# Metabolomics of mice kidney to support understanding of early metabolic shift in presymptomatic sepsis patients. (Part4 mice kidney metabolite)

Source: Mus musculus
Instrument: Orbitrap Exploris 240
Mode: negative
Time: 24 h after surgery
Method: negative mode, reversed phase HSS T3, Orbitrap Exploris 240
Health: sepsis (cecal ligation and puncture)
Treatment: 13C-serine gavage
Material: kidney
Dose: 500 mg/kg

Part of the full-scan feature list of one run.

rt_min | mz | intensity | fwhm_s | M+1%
5.67 | 424.057 | 1.0e5 | 3 | -
5.67 | 404.000 | 8.8e4 | 3 | -
5.67 | 316.188 | 7.9e4 | 3 | -
5.68 | 164.836 | 1.7e5 | 34 | -
5.68 | 414.029 | 7.8e4 | 3 | -
5.68 | 393.128 | 6.1e4 | 3 | -
5.68 | 344.183 | 6.1e4 | 3 | -
5.68 | 379.060 | 5.3e4 | 3 | -
5.68 | 239.053 | 5.0e4 | 5 | -
5.69 | 306.008 | 2.3e5 | 3 | -
5.69 | 316.036 | 1.8e5 | 3 | -
5.69 | 341.984 | 1.7e5 | 3 | -
5.69 | 343.981 | 9.4e4 | 3 | -
5.69 | 308.004 | 8.2e4 | 3 | -
5.69 | 285.107 | 6.6e4 | 3 | -
5.69 | 339.838 | 6.3e4 | 31 | -
5.69 | 272.162 | 5.1e4 | 3 | -
5.69 | 360.178 | 4.8e4 | 3 | -
5.69 | 307.016 | 4.7e4 | 3 | -
5.72 | 332.183 | 1.1e5 | 3 | -
5.72 | 168.836 | 1.0e5 | 12 | -
5.72 | 257.819 | 7.9e4 | 11 | -
5.73 | 231.135 | 2.9e5 | 3 | -
5.73 | 229.874 | 2.4e5 | 11 | -
5.73 | 221.843 | 1.6e5 | 10 | -
5.73 | 346.162 | 9.7e4 | 3 | -
5.73 | 161.850 | 9.3e4 | 11 | -
5.73 | 209.834 | 8.7e4 | 11 | -
5.73 | 255.822 | 8.1e4 | 11 | -
5.73 | 219.863 | 7.8e4 | 11 | -
5.73 | 213.915 | 7.1e4 | 10 | -
5.73 | 129.867 | 7.0e4 | 11 | -
5.73 | 201.889 | 6.3e4 | 11 | -
5.73 | 293.885 | 5.5e4 | 5 | -
5.73 | 187.873 | 5.4e4 | 10 | -
5.73 | 233.861 | 5.2e4 | 10 | -
5.73 | 228.846 | 5.2e4 | 11 | -
5.73 | 199.805 | 5.0e4 | 5 | -
5.73 | 189.870 | 4.9e4 | 5 | -
5.73 | 320.023 | 4.4e4 | 3 | -
5.73 | 234.924 | 4.3e4 | 10 | -
5.73 | 213.873 | 4.3e4 | 10 | -
5.73 | 153.913 | 4.1e4 | 9 | -
5.74 | 227.894 | 3.0e5 | 11 | -
5.74 | 205.840 | 2.6e5 | 11 | -
5.74 | 207.837 | 2.5e5 | 11 | -
5.74 | 219.845 | 2.4e5 | 10 | -
5.74 | 195.811 | 7.9e4 | 11 | -
5.74 | 389.053 | 7.4e4 | 3 | -
5.74 | 248.903 | 6.3e4 | 10 | -
5.74 | 275.880 | 4.7e4 | 11 | -
5.75 | 211.918 | 2.2e5 | 11 | -
5.75 | 239.903 | 1.7e5 | 11 | -
5.75 | 371.266 | 1.6e5 | 3 | -
5.75 | 172.868 | 1.3e5 | 12 | -
5.75 | 131.035 | 1.3e5 | 3 | -
5.75 | 167.928 | 1.1e5 | 11 | -
5.75 | 197.808 | 9.7e4 | 11 | -
5.75 | 231.871 | 7.9e4 | 11 | -
5.75 | 238.875 | 7.5e4 | 10 | -
5.75 | 257.913 | 7.3e4 | 11 | -
5.75 | 153.900 | 7.1e4 | 11 | -
5.75 | 379.024 | 5.9e4 | 3 | -
5.75 | 199.899 | 5.9e4 | 11 | -
5.75 | 265.851 | 5.6e4 | 11 | -
5.75 | 123.878 | 4.6e4 | 10 | -
5.75 | 224.895 | 4.3e4 | 10 | -
5.76 | 170.871 | 2.1e5 | 12 | -
5.76 | 385.162 | 1.1e5 | 3 | -
5.76 | 210.885 | 4.5e4 | 32 | -
5.77 | 279.135 | 1.9e5 | 3 | -
5.77 | 357.214 | 5.9e4 | 3 | -
5.77 | 273.109 | 5.4e4 | 3 | -
5.77 | 302.172 | 5.1e4 | 3 | -
5.78 | 277.119 | 1.3e5 | 3 | -
5.78 | 593.311 | 7.6e4 | 3 | -
5.78 | 471.294 | 5.9e4 | 3 | -
5.78 | 380.182 | 4.8e4 | 6 | -
5.79 | 317.020 | 3.0e5 | 3 | -
5.79 | 281.099 | 2.8e5 | 3 | -
5.79 | 318.029 | 2.6e5 | 3 | -
5.79 | 709.237 | 2.5e5 | 2 | -
5.79 | 286.091 | 2.0e5 | 3 | -
5.79 | 378.945 | 1.9e5 | 3 | -
5.79 | 254.080 | 1.9e5 | 3 | -
5.79 | 380.942 | 1.8e5 | 3 | -
5.79 | 528.097 | 1.6e5 | 2 | -
5.79 | 301.026 | 1.4e5 | 3 | -
5.79 | 157.872 | 1.4e5 | 34 | -
5.79 | 461.173 | 1.3e5 | 2 | -
5.79 | 288.067 | 1.3e5 | 3 | -
5.79 | 417.953 | 1.1e5 | 3 | -
5.79 | 244.100 | 1.1e5 | 3 | -
5.79 | 304.996 | 1.1e5 | 3 | -
5.79 | 329.998 | 1.1e5 | 4 | -
5.79 | 366.982 | 1.0e5 | 3 | -
5.79 | 353.967 | 9.9e4 | 3 | -
5.79 | 421.209 | 9.8e4 | 3 | -
5.79 | 146.082 | 9.5e4 | 3 | -
5.79 | 402.979 | 8.8e4 | 3 | -
5.79 | 355.965 | 8.2e4 | 3 | -
5.79 | 386.016 | 8.0e4 | 3 | -
5.79 | 351.970 | 8.0e4 | 3 | -
5.79 | 346.962 | 7.8e4 | 3 | -
5.79 | 256.077 | 6.9e4 | 3 | -
5.79 | 194.046 | 6.5e4 | 3 | -
5.79 | 403.068 | 6.3e4 | 3 | -
5.79 | 347.031 | 6.1e4 | 3 | -
5.79 | 219.101 | 5.8e4 | 3 | -
5.79 | 269.019 | 5.8e4 | 3 | -
5.79 | 382.939 | 5.7e4 | 3 | -
5.79 | 407.924 | 5.6e4 | 3 | -
5.79 | 339.002 | 5.3e4 | 3 | -
5.80 | 235.109 | 3.0e5 | 3 | -
5.80 | 272.023 | 2.3e5 | 3 | -
5.80 | 365.974 | 1.1e5 | 3 | -
5.80 | 230.997 | 8.1e4 | 3 | -
5.80 | 370.995 | 6.8e4 | 3 | -
5.80 | 507.131 | 6.6e4 | 3 | -
5.80 | 358.071 | 5.8e4 | 3 | -
5.80 | 383.011 | 5.5e4 | 4 | -
5.80 | 367.003 | 5.3e4 | 4 | -
5.80 | 340.972 | 5.1e4 | 3 | -
5.82 | 247.112 | 2.9e5 | 3 | -
5.82 | 385.008 | 9.1e4 | 5 | -
5.83 | 374.981 | 1.1e5 | 3 | 24
5.83 | 204.124 | 6.7e4 | 3 | -
5.83 | 316.152 | 5.1e4 | 3 | -
5.84 | 358.198 | 2.1e5 | 3 | 16
5.84 | 286.177 | 1.7e5 | 3 | -
5.84 | 287.034 | 5.6e4 | 2 | -
5.85 | 245.114 | 2.0e5 | 3 | -
5.85 | 332.031 | 1.5e5 | 3 | -
5.85 | 311.974 | 1.4e5 | 3 | -
5.85 | 322.003 | 1.4e5 | 3 | -
5.85 | 366.015 | 1.3e5 | 3 | -
5.85 | 355.987 | 1.1e5 | 2 | -
5.85 | 313.971 | 9.5e4 | 3 | -
5.85 | 227.104 | 8.6e4 | 3 | -
5.85 | 130.087 | 6.1e4 | 3 | -
5.86 | 348.995 | 8.0e4 | 3 | -
5.86 | 404.005 | 7.5e4 | 3 | -
5.86 | 414.034 | 7.3e4 | 3 | -
5.86 | 329.983 | 7.1e4 | 3 | -
5.86 | 344.183 | 5.8e4 | 3 | -
5.86 | 334.023 | 5.8e4 | 3 | -
5.87 | 492.145 | 3.0e5 | 3 | -
5.87 | 502.173 | 1.9e5 | 3 | -
5.87 | 301.049 | 1.8e5 | 3 | -
5.87 | 300.041 | 1.6e5 | 3 | -
5.87 | 291.021 | 1.3e5 | 3 | -
5.87 | 290.013 | 1.2e5 | 3 | -
5.87 | 269.112 | 1.1e5 | 3 | -
5.87 | 303.050 | 8.8e4 | 3 | -
5.87 | 344.051 | 7.1e4 | 3 | -
5.87 | 446.980 | 6.7e4 | 3 | -
5.87 | 359.024 | 6.4e4 | 3 | -
5.87 | 317.093 | 6.0e4 | 3 | -
5.87 | 369.037 | 5.7e4 | 3 | -
5.87 | 292.010 | 4.1e4 | 3 | -
5.88 | 486.179 | 8.5e4 | 3 | -
5.88 | 288.156 | 6.1e4 | 3 | -
5.88 | 259.963 | 5.9e4 | 3 | -
5.88 | 274.859 | 4.9e4 | 52 | -
5.89 | 356.000 | 2.6e5 | 3 | -
5.89 | 345.128 | 2.0e5 | 3 | -
5.89 | 357.997 | 1.6e5 | 3 | -
5.89 | 304.130 | 1.3e5 | 3 | -
5.89 | 331.060 | 9.9e4 | 3 | -
5.89 | 500.284 | 6.8e4 | 3 | -
5.89 | 338.149 | 6.6e4 | 3 | -
5.89 | 299.122 | 6.6e4 | 3 | -
5.89 | 416.165 | 6.4e4 | 3 | -
5.89 | 302.161 | 6.2e4 | 3 | -
5.89 | 333.060 | 5.4e4 | 3 | -
5.89 | 176.039 | 4.6e4 | 3 | -
5.89 | 366.029 | 4.5e4 | 3 | -
5.91 | 520.289 | 7.9e4 | 3 | -
5.91 | 471.207 | 6.5e4 | 3 | -
5.92 | 197.890 | 7.0e4 | 21 | -
5.92 | 279.084 | 4.4e4 | 3 | -
5.93 | 205.840 | 2.0e5 | 15 | -
5.93 | 207.837 | 1.9e5 | 19 | -
5.93 | 221.842 | 1.3e5 | 20 | -
5.93 | 197.902 | 1.3e5 | 21 | -
5.93 | 161.850 | 7.8e4 | 16 | -
5.93 | 163.847 | 7.3e4 | 20 | -
5.93 | 133.907 | 5.2e4 | 11 | -
5.93 | 187.873 | 4.6e4 | 15 | -
5.94 | 172.991 | 3.1e5 | 3 | -
5.94 | 248.887 | 8.3e4 | 21 | -
5.94 | 343.130 | 8.0e4 | 3 | -
5.94 | 497.237 | 7.4e4 | 3 | -
5.94 | 209.834 | 6.9e4 | 11 | -
5.94 | 238.875 | 6.8e4 | 20 | -
5.94 | 148.879 | 6.6e4 | 15 | -
5.95 | 356.017 | 2.5e5 | 3 | 24
5.95 | 253.119 | 1.5e5 | 3 | -
5.95 | 329.081 | 1.0e5 | 3 | -
5.95 | 297.143 | 7.3e4 | 3 | -
5.95 | 558.236 | 6.3e4 | 2 | -
5.95 | 331.081 | 4.6e4 | 3 | -
5.96 | 126.881 | 2.4e5 | 5 | -
5.96 | 355.028 | 9.7e4 | 3 | -
5.96 | 311.107 | 7.2e4 | 3 | -
5.96 | 286.177 | 6.8e4 | 3 | -
5.96 | 382.973 | 5.5e4 | 2 | -
5.97 | 359.183 | 6.1e4 | 3 | -
5.97 | 294.084 | 4.8e4 | 3 | -
5.98 | 241.119 | 1.2e5 | 3 | -
5.98 | 358.047 | 1.2e5 | 3 | -
5.98 | 313.049 | 1.1e5 | 3 | -
5.98 | 281.112 | 1.1e5 | 2 | -
5.98 | 373.123 | 7.3e4 | 2 | -
5.98 | 348.018 | 7.2e4 | 2 | -
5.98 | 383.995 | 6.8e4 | 2 | -
6.00 | 330.203 | 2.1e5 | 3 | 18
6.00 | 444.196 | 4.3e4 | 5 | -
6.02 | 130.087 | 9.0e4 | 3 | -
6.02 | 267.096 | 8.2e4 | 3 | -
6.02 | 359.107 | 6.3e4 | 2 | -
6.02 | 344.031 | 6.0e4 | 3 | -
6.02 | 345.039 | 4.5e4 | 3 | -
6.03 | 300.193 | 1.7e5 | 3 | 14
6.03 | 414.186 | 7.3e4 | 3 | -
6.03 | 230.997 | 5.5e4 | 3 | -
6.04 | 227.140 | 2.8e5 | 15 | -
6.04 | 183.848 | 2.0e5 | 34 | -
6.04 | 128.878 | 1.6e5 | 60 | -
6.04 | 185.845 | 1.4e5 | 20 | -
6.04 | 371.230 | 1.0e5 | 4 | -
6.04 | 240.855 | 7.2e4 | 32 | -
6.04 | 265.031 | 4.3e4 | 3 | -
6.05 | 319.984 | 1.9e5 | 3 | -
6.05 | 254.928 | 1.2e5 | 4 | -
6.05 | 264.957 | 1.2e5 | 4 | -
6.05 | 309.955 | 1.2e5 | 3 | -
6.05 | 274.986 | 1.0e5 | 3 | -
6.05 | 408.077 | 9.6e4 | 3 | -
6.05 | 256.926 | 8.0e4 | 3 | -
6.05 | 319.097 | 6.9e4 | 3 | -
6.05 | 350.172 | 5.6e4 | 3 | -
6.05 | 240.136 | 5.0e4 | 3 | -
6.05 | 306.004 | 4.9e4 | 3 | -
6.05 | 277.935 | 4.7e4 | 3 | -
6.05 | 416.165 | 4.7e4 | 5 | -
6.05 | 266.954 | 4.4e4 | 3 | -
6.05 | 197.043 | 4.2e4 | 3 | -
6.06 | 584.758 | 2.0e5 | 3 | 56
6.06 | 407.144 | 9.0e4 | 2 | -
6.06 | 817.433 | 7.9e4 | 3 | -
6.06 | 373.173 | 7.4e4 | 3 | -
6.06 | 428.045 | 6.7e4 | 2 | -
6.06 | 448.137 | 5.7e4 | 3 | -
6.06 | 318.167 | 5.7e4 | 3 | -
6.06 | 321.985 | 5.2e4 | 3 | -
6.07 | 339.992 | 1.2e5 | 3 | -
6.07 | 467.262 | 1.0e5 | 3 | -
6.07 | 350.021 | 1.0e5 | 3 | -
6.07 | 375.968 | 7.6e4 | 3 | -
6.07 | 365.096 | 6.4e4 | 3 | -
6.07 | 377.966 | 5.3e4 | 3 | -
6.07 | 351.029 | 4.7e4 | 3 | -
6.07 | 473.187 | 4.6e4 | 4 | -
6.09 | 126.881 | 2.4e5 | 46 | -
6.09 | 171.012 | 1.7e5 | 3 | -
6.09 | 334.144 | 6.9e4 | 3 | -
6.09 | 212.002 | 4.7e4 | 3 | -
6.09 | 346.102 | 4.6e4 | 4 | -
6.10 | 770.417 | 5.1e4 | 3 | -
6.11 | 302.172 | 8.6e4 | 3 | -
6.11 | 119.908 | 7.6e4 | 15 | -
6.11 | 444.196 | 6.6e4 | 3 | -
6.11 | 387.189 | 6.5e4 | 3 | -
6.11 | 318.149 | 5.0e4 | 3 | -
6.11 | 224.895 | 4.6e4 | 20 | -
6.12 | 354.020 | 2.8e5 | 3 | -
6.12 | 356.017 | 1.7e5 | 3 | -
6.12 | 366.046 | 1.4e5 | 6 | -
6.12 | 357.251 | 1.0e5 | 3 | -
6.12 | 674.342 | 5.8e4 | 3 | -
6.13 | 396.021 | 2.4e5 | 3 | -
6.13 | 288.157 | 1.2e5 | 5 | -
6.13 | 320.162 | 1.0e5 | 3 | -
6.13 | 366.015 | 9.1e4 | 3 | -
6.13 | 329.183 | 4.7e4 | 5 | -
6.14 | 375.120 | 1.3e5 | 3 | -
6.14 | 394.198 | 8.3e4 | 3 | -
6.14 | 315.117 | 8.2e4 | 5 | -
6.14 | 408.177 | 7.4e4 | 3 | -
6.14 | 237.101 | 4.3e4 | 5 | -
6.14 | 228.143 | 4.2e4 | 15 | -
6.14 | 156.103 | 4.2e4 | 4 | -
6.15 | 349.013 | 3.0e5 | 3 | 19
6.15 | 300.193 | 2.6e5 | 3 | -
6.15 | 260.104 | 1.5e5 | 3 | -
6.15 | 414.186 | 1.2e5 | 3 | -
6.15 | 338.984 | 1.2e5 | 3 | -
6.15 | 394.010 | 1.1e5 | 3 | -
6.15 | 350.172 | 1.0e5 | 3 | -
6.15 | 286.177 | 8.6e4 | 2 | -
6.15 | 245.114 | 7.4e4 | 3 | -
6.15 | 875.420 | 7.4e4 | 3 | -
6.15 | 328.955 | 6.4e4 | 3 | -
6.15 | 472.278 | 6.0e4 | 3 | -
6.15 | 491.291 | 5.8e4 | 3 | -
6.15 | 201.124 | 5.5e4 | 7 | -
6.16 | 459.319 | 2.8e5 | 3 | -
6.16 | 271.070 | 1.5e5 | 3 | -
6.16 | 343.148 | 1.3e5 | 3 | -
6.16 | 337.976 | 1.2e5 | 3 | -
6.16 | 407.207 | 1.1e5 | 2 | -
6.16 | 485.224 | 9.6e4 | 3 | 17
6.16 | 319.052 | 9.5e4 | 5 | -
6.16 | 378.167 | 9.5e4 | 2 | 21
6.16 | 297.143 | 9.4e4 | 3 | -
6.16 | 329.081 | 8.9e4 | 5 | -
6.16 | 355.028 | 8.6e4 | 5 | -
6.16 | 385.257 | 7.5e4 | 2 | -
6.16 | 558.237 | 7.5e4 | 3 | -
6.16 | 471.207 | 7.5e4 | 3 | -
6.16 | 417.000 | 7.3e4 | 3 | -
6.16 | 438.073 | 7.2e4 | 3 | -
6.16 | 431.287 | 6.8e4 | 2 | -
6.16 | 506.944 | 6.7e4 | 3 | -
6.16 | 370.084 | 6.0e4 | 3 | -
6.16 | 393.191 | 5.8e4 | 3 | -
6.16 | 357.024 | 5.6e4 | 5 | -
6.16 | 328.073 | 5.5e4 | 5 | -
6.16 | 365.130 | 5.1e4 | 3 | -
6.16 | 394.162 | 4.8e4 | 3 | -
6.18 | 145.051 | 1.2e5 | 3 | -
6.18 | 552.782 | 1.1e5 | 3 | 51
6.18 | 366.215 | 1.1e5 | 3 | -
6.18 | 402.149 | 9.4e4 | 3 | -
6.18 | 318.167 | 9.2e4 | 3 | -
6.19 | 509.213 | 3.0e5 | 3 | -
6.19 | 587.230 | 1.5e5 | 3 | -
6.19 | 511.210 | 1.1e5 | 2 | -
6.19 | 346.162 | 1.0e5 | 4 | -
6.19 | 536.233 | 9.9e4 | 2 | -
6.19 | 142.051 | 7.3e4 | 3 | -
6.19 | 148.044 | 6.7e4 | 3 | -
6.19 | 192.050 | 5.6e4 | 3 | -
6.19 | 243.033 | 4.1e4 | 3 | -
6.20 | 359.974 | 2.1e5 | 3 | -
6.20 | 379.112 | 1.7e5 | 3 | -
6.20 | 361.970 | 1.2e5 | 3 | -
6.20 | 371.999 | 1.1e5 | 3 | -
6.20 | 117.056 | 9.6e4 | 3 | -
6.20 | 335.034 | 9.0e4 | 3 | -
6.20 | 360.981 | 8.8e4 | 3 | -
6.20 | 303.096 | 8.0e4 | 3 | -
6.20 | 333.107 | 7.6e4 | 3 | -
6.20 | 519.242 | 7.0e4 | 3 | -
6.20 | 371.084 | 4.8e4 | 3 | -
6.20 | 173.082 | 4.4e4 | 4 | -
6.21 | 319.984 | 2.9e5 | 3 | -
6.21 | 354.007 | 2.2e5 | 3 | -
6.21 | 254.928 | 2.1e5 | 3 | -
6.21 | 364.036 | 2.1e5 | 3 | -
6.21 | 274.986 | 1.8e5 | 3 | -
6.21 | 309.955 | 1.8e5 | 3 | -
6.21 | 256.926 | 1.3e5 | 3 | -
6.21 | 389.984 | 1.2e5 | 3 | -
6.21 | 416.165 | 9.8e4 | 4 | -
6.21 | 306.004 | 9.0e4 | 3 | -
6.21 | 338.149 | 8.7e4 | 6 | -
6.21 | 197.043 | 8.6e4 | 3 | -
6.21 | 214.033 | 8.2e4 | 3 | -
6.21 | 391.981 | 8.1e4 | 3 | -
6.21 | 277.935 | 7.8e4 | 3 | -
6.21 | 356.004 | 7.3e4 | 3 | -
6.21 | 389.223 | 7.0e4 | 3 | -
6.21 | 266.954 | 6.7e4 | 3 | -
6.21 | 291.030 | 6.5e4 | 3 | -
6.21 | 287.964 | 6.4e4 | 3 | -
6.21 | 273.978 | 6.3e4 | 3 | -
6.21 | 359.043 | 6.2e4 | 3 | -
6.21 | 269.984 | 6.1e4 | 3 | -
6.21 | 295.976 | 6.1e4 | 3 | -
6.21 | 420.916 | 6.1e4 | 3 | -
6.21 | 691.816 | 5.8e4 | 3 | -
6.21 | 218.952 | 5.6e4 | 3 | -
6.21 | 311.952 | 5.5e4 | 3 | -
6.21 | 332.945 | 5.5e4 | 3 | -
6.21 | 220.967 | 5.3e4 | 3 | -
6.21 | 281.948 | 5.3e4 | 3 | -
6.21 | 371.230 | 5.3e4 | 5 | -
6.21 | 291.976 | 4.7e4 | 3 | -
6.21 | 342.973 | 4.6e4 | 3 | -
6.21 | 228.980 | 4.4e4 | 3 | -
6.21 | 514.213 | 4.3e4 | 6 | -
6.21 | 301.924 | 4.1e4 | 3 | -
6.22 | 259.130 | 1.1e5 | 4 | -
6.22 | 582.362 | 9.7e4 | 3 | -
6.22 | 470.226 | 8.7e4 | 3 | 21
6.22 | 392.183 | 6.9e4 | 3 | -
6.22 | 733.389 | 5.9e4 | 3 | -
6.22 | 360.178 | 5.3e4 | 3 | -
